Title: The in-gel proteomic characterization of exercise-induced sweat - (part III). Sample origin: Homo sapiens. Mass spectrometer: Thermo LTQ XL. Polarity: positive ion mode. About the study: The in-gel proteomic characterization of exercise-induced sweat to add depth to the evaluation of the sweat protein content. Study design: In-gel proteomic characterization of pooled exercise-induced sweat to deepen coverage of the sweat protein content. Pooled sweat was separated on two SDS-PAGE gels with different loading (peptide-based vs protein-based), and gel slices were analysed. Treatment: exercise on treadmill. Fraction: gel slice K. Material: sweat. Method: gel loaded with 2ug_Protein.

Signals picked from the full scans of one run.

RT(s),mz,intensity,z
1612,672.300,8.3e4,3
1627,1094.213,8.9e4,1
1627,1093.961,7.6e4,2
1634,1150.487,6.9e4,-
1642,865.630,7.1e4,-
1651,798.372,8.2e4,-
1651,922.447,7.0e4,-
1651,1152.509,6.7e4,-
1659,1151.840,9.0e4,-
1675,1043.545,1.8e5,1
1675,602.323,7.7e4,-
1698,905.906,1.0e5,2
1706,1006.452,1.4e6,2
1706,671.303,2.6e5,3
1706,1017.442,1.2e5,-
1706,590.275,8.9e4,3
1706,1018.932,7.0e4,-
1706,884.909,6.9e4,-
1722,730.383,1.2e6,2
1722,487.257,8.3e5,3
1722,485.270,3.2e5,1
1722,519.275,2.6e5,1
1722,747.386,2.5e5,1
1722,828.407,2.1e5,1
1722,390.233,2.0e5,1
1722,414.233,2.0e5,-
1722,876.427,1.9e5,1
1722,584.338,1.7e5,1
1722,673.841,1.3e5,2
1722,632.359,1.1e5,-
1722,372.186,9.8e4,-
1722,741.373,9.1e4,2
1722,414.707,7.7e4,2
1729,620.320,9.4e4,-
1737,788.417,8.5e4,-
1761,745.385,1.8e5,1
1761,660.373,7.9e4,1
1791,918.968,1.6e5,2
1799,581.283,6.8e5,-
1799,876.428,3.3e5,1
1799,1161.560,2.2e5,1
1799,747.386,1.4e5,1
1839,674.638,2.5e5,-
1839,760.012,9.8e4,1
1839,760.680,8.8e4,-
1847,971.932,1.1e5,-
1855,913.903,1.2e5,-
1863,684.601,8.9e4,-
1871,781.370,3.9e5,2
1871,781.620,3.7e5,-
1871,1235.004,1.9e5,2
1871,823.672,9.2e4,3
1871,782.121,8.5e4,-
1879,848.410,2.5e5,-
1887,900.464,4.5e5,1
1887,905.905,3.0e5,2
1887,848.661,2.1e5,-
1895,783.362,4.2e5,1
1895,943.411,1.3e5,2
1910,665.680,4.8e6,3
1910,741.434,1.3e6,1
1910,677.351,1.2e6,2
1910,998.017,8.9e5,2
1910,791.901,8.2e5,2
1910,711.886,7.5e5,2
1910,876.954,3.6e5,2
1910,854.517,3.1e5,1
1910,659.677,2.5e5,3
1910,1009.007,2.0e5,2
1910,953.586,1.9e5,1
1910,776.385,1.9e5,-
1910,470.186,1.7e5,-
1910,413.238,1.7e5,1
1910,1422.765,1.6e5,1
1910,1024.623,1.6e5,1
1910,528.269,1.6e5,3
1910,367.233,1.5e5,-
1910,865.900,1.5e5,2
1910,1010.496,1.4e5,-
1910,1193.507,1.3e5,3
1910,573.268,1.3e5,-
1910,399.149,1.2e5,-
1910,385.243,1.1e5,-
1910,1325.713,1.0e5,-
1910,569.254,9.9e4,-
1910,531.298,9.9e4,-
1910,622.666,9.9e4,3
1910,644.381,9.7e4,-
1910,1095.659,9.2e4,-
1910,395.227,9.2e4,-
1910,1016.989,9.1e4,2
1910,630.217,8.7e4,-
1910,729.284,8.5e4,-
1910,371.221,8.3e4,-
1910,585.305,8.1e4,-
1910,724.407,7.2e4,-
1910,1010.997,7.2e4,-
1910,488.142,6.9e4,-
1910,666.819,6.9e4,-
1910,1042.448,6.7e4,1
1916,913.903,8.9e5,2
1916,670.352,2.7e5,3
1916,809.376,7.3e4,1
1924,731.730,1.3e5,-
1932,847.902,1.3e5,-
1940,899.907,1.5e5,2
1940,941.922,1.3e5,2
1948,875.923,5.2e5,2
1948,777.386,2.0e5,-
1948,716.346,1.2e5,-
1948,949.430,1.1e5,-
1948,934.937,6.9e4,-
1964,700.841,6.5e5,2
1964,764.402,1.3e5,1
1964,934.507,1.1e5,1
1964,711.832,8.8e4,2
1980,687.356,1.1e6,2
1980,1012.600,3.0e5,1
1980,894.464,1.1e5,-
1987,812.858,3.0e5,2
1987,672.340,2.5e5,-
1987,559.798,7.7e4,-
1987,559.547,7.6e4,-
2003,738.038,9.0e6,1
2003,738.372,5.8e6,-
2003,738.706,2.6e6,-
2003,878.434,1.6e6,1
2003,1107.055,1.3e6,-
2003,779.365,1.2e6,-
2003,732.363,7.2e5,-
2003,992.520,4.0e5,-
2003,598.590,2.2e5,-
2003,897.382,1.8e5,-
2003,921.483,1.6e5,-
2003,781.370,1.0e5,-
2003,745.030,1.0e5,-
2003,480.218,6.8e4,-
2003,849.404,6.7e4,-
2009,1292.626,7.0e4,1
2016,742.375,3.5e6,3
2016,883.892,2.4e6,2
2016,885.395,5.7e5,-
2016,710.836,2.3e5,-
2016,934.497,1.7e5,-
2016,895.885,8.3e4,-
2016,926.418,8.0e4,2
2016,749.355,7.6e4,-
2023,891.403,1.3e6,-
2023,866.393,1.6e5,2
2028,897.909,3.5e7,2
2028,777.386,2.9e6,1
2028,908.897,1.4e6,2
2028,890.471,1.4e6,1
2028,690.354,1.0e6,1
2028,1003.553,8.9e5,1
2028,905.345,7.4e5,1
2028,447.254,6.4e5,1
2028,888.904,6.3e5,2
2028,1018.430,6.2e5,1
2028,916.881,5.1e5,2
2028,792.262,4.5e5,1
2028,910.389,3.9e5,1
2028,919.890,3.5e5,2
2028,633.333,3.2e5,1
2028,747.047,3.1e5,3
2028,598.940,3.0e5,3
2028,924.866,2.9e5,2
2028,862.390,2.6e5,2
2028,877.353,2.1e5,-
2028,910.889,2.0e5,-
2028,927.872,1.9e5,2
2028,1105.461,1.8e5,1
2028,764.267,1.7e5,1
2028,935.856,1.3e5,2
2028,924.364,1.2e5,-
2028,826.870,1.2e5,-
2028,921.381,1.1e5,-
2028,868.391,1.0e5,2
2028,390.233,9.9e4,-
2028,1348.561,8.8e4,-
2028,611.590,8.3e4,-
2028,681.310,8.2e4,-
2028,854.391,8.0e4,2
2028,938.862,7.1e4,2
2028,929.862,7.0e4,2
2028,898.510,6.8e4,-
2028,1163.486,6.8e4,-
2057,752.366,2.1e5,2
2057,622.290,1.0e5,-
2057,1243.574,7.4e4,-
2065,713.587,8.4e4,2
2089,975.408,9.8e4,-
2097,993.498,4.1e5,2
2112,767.060,3.3e5,3
2112,977.494,7.1e4,-
2120,971.470,2.2e6,-
2120,964.451,4.7e5,3
2120,1043.514,4.4e5,2
2120,1045.018,1.6e5,-
2120,740.399,1.1e5,2
2120,1045.520,6.8e4,-
2144,816.914,3.0e5,2
2144,817.897,1.5e5,-
2144,385.243,9.9e4,-
2144,690.843,9.8e4,-
2144,470.186,9.5e4,-
2144,762.057,7.1e4,-
2151,805.924,6.2e6,2
2151,1079.015,2.1e6,2
2151,608.659,1.3e6,3
2151,912.485,1.2e6,2
2151,642.385,7.7e5,2
2151,1038.580,6.2e5,1
2151,780.431,4.9e5,1
2151,1198.611,4.7e5,-
2151,976.462,4.4e5,3
2151,723.888,4.0e5,2
2151,357.249,3.7e5,-
2151,842.507,3.5e5,1
2151,667.346,2.9e5,2
2151,1193.558,2.5e5,1
2151,1090.004,2.5e5,2
2151,653.345,2.2e5,-
2151,1047.542,2.1e5,-
2151,378.201,2.0e5,-
2151,413.238,1.9e5,-
2151,1088.029,1.7e5,-
2151,1098.489,1.6e5,-
2151,923.978,1.4e5,-
2151,719.678,1.3e5,-
2151,1101.498,1.3e5,-
2151,1084.652,1.2e5,-
2151,470.332,1.0e5,-
2151,700.433,8.9e4,-
2151,720.347,8.2e4,-
2151,569.254,7.2e4,-
2158,989.011,3.8e5,2
2158,965.447,2.5e5,-
2158,965.783,1.2e5,-
2166,708.869,2.8e5,2
2166,708.619,1.7e5,2
2166,944.490,1.1e5,3
2175,955.927,5.7e5,-
2175,688.333,3.3e5,2
2175,688.083,2.0e5,2
2175,963.687,6.8e4,-
2183,761.729,8.8e5,3
2183,763.065,1.2e5,-
2183,882.425,8.2e4,1
2183,605.302,7.1e4,-
2190,1043.511,7.3e4,-
2199,767.724,1.2e5,-
2199,709.340,8.7e4,3
2199,768.058,7.4e4,-
2207,1070.039,8.9e4,2
2216,959.120,2.6e5,3
2216,1438.677,8.2e4,-
2216,1439.179,6.7e4,-
2232,815.412,6.0e5,2
2241,1087.024,2.3e6,1
2241,1087.525,1.1e6,-
2241,964.470,5.0e5,-
2241,1207.573,4.0e5,1
2241,1094.532,2.4e5,-
2249,999.487,2.1e5,-
2249,410.018,7.4e4,-
2257,1007.457,8.7e4,1
2265,762.059,4.4e5,3
2265,961.462,1.6e5,-
2265,961.858,1.2e5,-
2265,961.657,1.1e5,-
2265,1143.085,7.0e4,-
2265,962.058,6.8e4,-
2274,1037.513,2.4e5,2
2281,627.851,4.3e6,2
2281,1254.694,1.7e6,1
2281,944.563,8.8e5,1
2281,730.432,5.3e5,1
2281,412.185,3.3e5,-
2281,843.516,3.2e5,1
2281,375.222,2.7e5,-
2281,638.841,2.5e5,2
2281,488.306,2.1e5,-
2281,618.845,2.0e5,2
2281,1107.627,2.0e5,-
2281,646.824,1.9e5,2
2281,601.390,1.9e5,-
2281,1276.676,1.6e5,1
2281,639.828,1.5e5,2
2281,457.264,1.3e5,-
2281,649.832,1.2e5,2
2281,767.395,1.1e5,1
2281,961.257,1.0e5,1
2281,394.175,9.4e4,-
2281,356.217,8.7e4,-
2288,1158.122,9.3e4,3
2288,1737.179,8.5e4,-
2288,366.138,7.6e4,-
2288,1206.809,7.1e4,3
2296,729.380,1.1e5,2
2296,730.131,7.3e4,-
2296,788.380,6.8e4,3
2304,839.441,2.9e5,2
2304,839.692,2.3e5,-
2304,835.938,1.9e5,2
2304,835.687,1.6e5,2
2304,839.191,1.2e5,-
2312,704.871,2.8e5,2
2312,704.620,2.3e5,2
2312,964.260,1.1e5,1
2312,939.158,1.1e5,3
2312,964.462,1.0e5,-
2312,964.661,8.8e4,-
2312,964.862,8.5e4,-
2312,824.441,6.8e4,-
2321,911.906,1.5e5,-
2329,1133.780,8.0e4,-
2346,760.406,4.2e5,1
2346,684.335,3.8e5,2
2346,684.585,3.5e5,-
2346,684.084,2.4e5,1
2362,831.939,6.2e5,2
2362,832.190,6.1e5,-
2362,831.689,3.5e5,1
2362,1355.510,1.4e5,-
2362,827.685,7.3e4,2
2370,835.693,9.1e5,-
2370,835.443,8.7e5,2
2370,835.192,5.1e5,1
2370,1023.054,2.8e5,2
2370,1008.540,1.1e5,2
2370,831.189,9.1e4,-
2370,830.939,8.5e4,2
2387,801.406,2.5e5,2
2395,839.939,1.8e5,-
2395,840.189,1.2e5,-
2395,836.687,9.4e4,-
2395,682.344,8.4e4,-
2402,907.986,6.9e6,2
2402,919.477,5.0e5,-
2402,378.201,3.4e5,-
2402,686.091,1.7e5,2
2402,930.468,1.7e5,-
2402,685.841,1.4e5,-
2409,985.950,1.3e5,1
2424,1077.059,8.7e4,2
2432,596.621,8.9e4,1
2448,835.940,3.4e5,1
2448,832.186,2.2e5,2
2448,832.436,1.9e5,-
2448,832.937,7.1e4,-
2474,796.919,7.2e4,2
2506,1255.155,8.0e5,3
2506,657.232,5.6e5,1
2506,366.138,2.5e5,-
2506,1262.481,1.7e5,3
2506,1882.227,1.5e5,2
2506,1554.114,1.4e5,2
2506,1270.808,1.2e5,-
2506,1270.138,1.1e5,1
2506,1267.803,7.9e4,3
2506,1893.720,7.8e4,1
2506,1894.219,7.0e4,1
2514,1270.473,1.3e5,-
2619,902.064,1.1e5,-
2619,901.863,9.6e4,-
2619,901.663,6.8e4,1
2636,831.423,6.8e4,3
2644,1116.177,2.0e5,1
2644,885.423,7.6e4,2
2652,837.063,3.5e5,3
2652,930.148,2.5e5,3
2652,929.982,1.9e5,3
2652,1115.977,1.6e5,-
2652,897.433,1.6e5,1
2652,1116.377,1.4e5,-
2652,929.814,7.6e4,-
2693,927.483,9.9e5,3
2693,1112.979,6.8e5,1
2693,1112.779,6.7e5,1
2693,927.317,6.4e5,3
2693,1113.179,6.2e5,1
2693,1112.578,4.4e5,1
2693,1113.379,4.2e5,-
2693,927.150,2.4e5,-
2693,1112.378,1.3e5,-
2693,924.646,8.6e4,3
2799,1489.003,1.5e5,-
2799,1489.337,1.0e5,-
3152,505.333,9.6e4,1
3412,563.374,3.2e5,1
3412,541.393,7.5e4,1
3502,407.299,1.6e5,-
3515,465.341,7.5e4,-
3522,415.211,1.5e6,1
3522,432.237,3.6e5,-
3522,437.192,7.7e4,1
3563,911.624,8.1e4,1
3638,939.159,2.6e5,3
